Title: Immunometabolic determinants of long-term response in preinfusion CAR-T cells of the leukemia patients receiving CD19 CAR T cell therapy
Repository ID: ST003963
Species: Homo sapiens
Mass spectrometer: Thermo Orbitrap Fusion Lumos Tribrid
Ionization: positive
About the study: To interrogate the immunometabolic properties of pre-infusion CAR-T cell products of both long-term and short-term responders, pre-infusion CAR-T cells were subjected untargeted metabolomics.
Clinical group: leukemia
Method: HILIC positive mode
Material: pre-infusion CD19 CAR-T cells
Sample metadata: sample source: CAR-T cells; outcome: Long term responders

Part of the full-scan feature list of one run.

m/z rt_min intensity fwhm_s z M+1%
196.1332 0.12 2.6e5 59 - -
214.1801 0.12 1.6e5 47 - -
126.1364 0.12 1.3e5 27 - -
275.0946 0.12 1.3e5 44 - -
198.1125 0.12 1.2e5 44 - -
154.9773 0.12 1.1e5 17 - -
262.1916 0.12 1.1e5 28 - -
244.1184 0.12 1.1e5 14 - -
334.1861 0.12 9.8e4 11 - -
153.0659 0.12 9.8e4 9 - -
171.1128 0.12 9.4e4 7 - -
362.2175 0.12 9.4e4 6 - -
157.1335 0.13 1.2e5 44 - -
111.0552 0.14 4.2e5 48 - -
212.9914 0.14 1.4e5 46 - -
664.4567 0.14 1.2e5 4 - -
392.2460 0.14 1.0e5 20 - -
172.0968 0.14 1.0e5 12 - -
75.0997 0.15 8.4e5 10 - -
152.0706 0.15 3.4e5 47 - -
230.0041 0.15 2.2e5 46 - -
199.9991 0.15 1.9e5 13 - -
227.0094 0.15 1.4e5 45 - -
187.1078 0.15 1.3e5 50 - -
136.9709 0.15 1.3e5 15 - -
251.1854 0.15 1.3e5 48 - -
420.2595 0.15 1.0e5 10 - -
138.9688 0.16 1.1e5 13 - -
114.0913 0.16 8.4e5 3 - -
137.0821 0.16 3.9e5 13 - -
190.1088 0.16 3.7e5 10 - -
162.1025 0.16 1.4e5 11 - -
227.1039 0.16 1.3e5 7 - -
203.1034 0.16 1.3e5 7 - -
215.1037 0.16 1.2e5 8 - -
179.1292 0.16 1.1e5 7 - -
167.0815 0.16 1.1e5 32 - -
230.1395 0.16 1.0e5 11 - -
344.2280 0.17 9.8e4 10 - -
204.1382 0.18 1.1e5 49 - -
117.1022 0.19 1.9e5 48 - -
258.1700 0.20 9.4e4 5 - -
123.0802 0.21 9.1e5 5 - -
208.9986 0.21 2.0e5 47 - -
137.0709 0.21 1.9e5 47 - -
184.1697 0.21 9.9e4 24 - -
137.0651 0.22 3.0e5 34 - -
88.1121 0.22 1.2e5 49 - -
362.2173 0.22 1.1e5 37 - -
84.0637 0.22 1.0e5 11 - -
435.1794 0.24 2.1e5 38 - -
346.1855 0.24 9.2e4 4 - -
74.0985 0.25 3.4e5 16 - -
140.1182 0.25 1.0e5 6 - -
185.0921 0.25 1.0e5 4 - -
207.1379 0.25 9.8e4 46 - -
138.1025 0.25 4.2e5 9 - -
231.1356 0.25 1.4e5 11 - -
108.0556 0.25 1.2e5 6 - -
181.1085 0.26 1.6e5 11 - -
183.0877 0.26 1.3e5 16 - -
206.1400 0.26 1.0e5 9 - -
123.0802 0.28 9.3e5 4 - -
97.0647 0.28 4.3e5 5 - -
124.0880 0.28 3.4e5 2 - -
380.2644 0.28 1.4e5 50 - -
164.1069 0.28 1.2e5 51 - -
210.0091 0.29 3.0e5 47 - -
101.1073 0.30 3.1e5 48 - -
192.1020 0.30 9.6e4 8 - -
238.1439 0.30 9.6e4 39 - -
182.1540 0.31 1.4e5 36 - -
338.1453 0.31 1.1e5 9 - -
86.0838 0.33 3.0e5 5 - -
100.0631 0.34 1.2e5 2 - -
364.2330 0.34 1.2e5 19 - -
173.1285 0.34 9.6e4 42 - -
114.0913 0.35 8.9e5 7 1 11
438.9894 0.35 1.3e5 25 - -
228.1596 0.35 1.3e5 46 - -
161.0960 0.35 1.1e5 32 - -
163.1117 0.35 1.0e5 26 - -
253.0205 0.36 9.3e5 47 - -
123.0802 0.36 8.9e5 4 - -
138.0913 0.36 7.8e5 22 - -
288.2534 0.36 7.5e5 47 - -
198.1489 0.36 5.1e5 53 - -
265.1629 0.36 2.9e5 47 - -
254.0179 0.36 2.7e5 46 - -
110.0600 0.36 2.0e5 48 - -
225.9219 0.36 1.2e5 29 - -
360.2017 0.36 9.8e4 30 - -
158.0963 0.36 9.4e4 17 - -
396.9791 0.36 9.2e4 20 - -
151.9752 0.37 1.8e5 43 - -
254.1751 0.37 1.3e5 24 - -
169.9859 0.37 1.1e5 42 - -
185.9971 0.37 9.6e4 24 - -
163.0978 0.38 8.4e5 3 - -
97.0647 0.38 4.7e5 7 - -
217.1047 0.38 2.1e5 46 - -
181.1086 0.38 1.0e5 7 - -
185.0922 0.38 1.0e5 19 - -
149.0823 0.39 3.8e5 3 - -
101.0345 0.39 3.6e5 3 - -
119.0815 0.39 2.6e5 3 - -
165.0771 0.39 1.2e5 7 - -
103.0502 0.39 1.1e5 11 - -
108.0556 0.39 1.0e5 4 - -
300.2019 0.40 1.1e5 38 - -
242.2116 0.40 1.1e5 25 - -
323.1852 0.40 1.0e5 5 - -
124.0523 0.41 4.7e5 23 - -
361.9612 0.41 1.2e5 42 - -
210.1601 0.41 1.1e5 41 - -
289.2568 0.42 1.5e5 46 - -
210.1125 0.42 1.0e5 41 - -
113.1073 0.43 9.7e5 9 - -
184.0016 0.43 2.3e5 44 - -
271.0143 0.43 9.7e4 16 - -
165.1022 0.43 9.6e4 8 - -
96.0443 0.44 2.7e5 51 - -
126.1106 0.44 2.3e5 57 - -
114.0913 0.45 9.4e5 11 - -
329.0053 0.45 9.6e4 5 - -
199.1523 0.45 9.5e4 7 - -
261.1599 0.46 9.5e4 12 - -
214.9836 0.48 1.6e5 5 - -
170.1175 0.49 6.2e5 54 1 14
123.0804 0.50 9.2e5 10 - -
209.0130 0.50 6.8e5 45 - -
250.0253 0.50 4.8e5 47 - -
222.1489 0.50 3.5e5 59 - -
154.0863 0.50 1.7e5 29 - -
250.1439 0.50 1.7e5 48 - -
220.1696 0.50 1.3e5 43 - -
196.9950 0.50 1.1e5 45 - -
138.0913 0.51 9.5e5 15 - -
194.9974 0.51 7.0e5 45 - -
214.1438 0.51 5.3e5 51 - -
97.0647 0.51 4.5e5 6 - -
152.1070 0.51 1.8e5 51 - -
226.1077 0.51 1.5e5 47 - -
201.1234 0.51 1.3e5 44 - -
156.9906 0.51 1.3e5 43 - -
194.0053 0.51 1.2e5 44 - -
360.2383 0.51 9.3e4 7 - -
374.2173 0.51 9.3e4 27 - -
121.0885 0.52 1.1e5 8 - -
165.9909 0.55 9.8e5 45 - -
368.3159 0.55 1.5e5 35 - -
251.1279 0.55 1.1e5 33 - -
126.9720 0.55 1.1e5 36 - -
184.1333 0.55 1.0e5 27 - -
226.1440 0.55 9.3e4 9 - -
163.0978 0.56 9.0e5 4 - -
126.1026 0.56 4.9e5 2 - -
101.0345 0.56 3.7e5 3 - -
96.0681 0.56 2.2e5 12 - -
167.0927 0.56 2.0e5 4 - -
165.0770 0.56 1.7e5 16 - -
217.1196 0.56 1.6e5 8 - -
103.0502 0.56 1.5e5 13 - -
166.0862 0.56 1.5e5 47 - -
200.0928 0.56 1.4e5 11 - -
139.0977 0.56 1.4e5 16 - -
231.1358 0.56 1.2e5 6 - -
208.1191 0.56 1.0e5 16 - -
113.1072 0.57 9.0e5 3 1 8
123.0804 0.57 8.4e5 5 - -
223.9265 0.57 1.6e5 30 - -
194.1176 0.57 1.5e5 51 - -
211.9972 0.57 1.1e5 15 - -
75.0997 0.58 1.0e6 5 - -
180.9817 0.58 1.4e5 20 - -
308.1858 0.58 1.3e5 49 - -
147.0553 0.58 1.0e5 24 - -
138.0549 0.58 9.7e4 18 - -
270.2792 0.58 9.6e4 5 - -
412.3422 0.58 9.6e4 30 - -
402.9878 0.59 1.3e5 24 - -
376.2330 0.59 1.2e5 47 - -
270.1459 0.59 1.0e5 9 - -
165.1386 0.59 9.6e4 29 - -
157.9746 0.59 1.4e5 51 - -
392.2457 0.59 1.1e5 18 - -
90.0913 0.59 9.7e4 33 - -
241.1436 0.61 1.1e5 33 - -
352.1422 0.61 9.2e4 28 - -
113.1073 0.61 8.9e5 8 - -
178.9863 0.61 3.7e5 33 - -
143.1179 0.61 1.9e5 55 - -
74.0998 0.61 1.1e5 3 - -
335.0107 0.63 4.5e5 3 - -
212.1281 0.63 1.8e5 48 - -
262.1915 0.63 1.1e5 17 - -
169.0018 0.64 1.8e5 44 - -
353.3245 0.64 1.4e5 47 - -
288.1806 0.64 1.2e5 12 - -
165.1022 0.64 1.0e5 17 - -
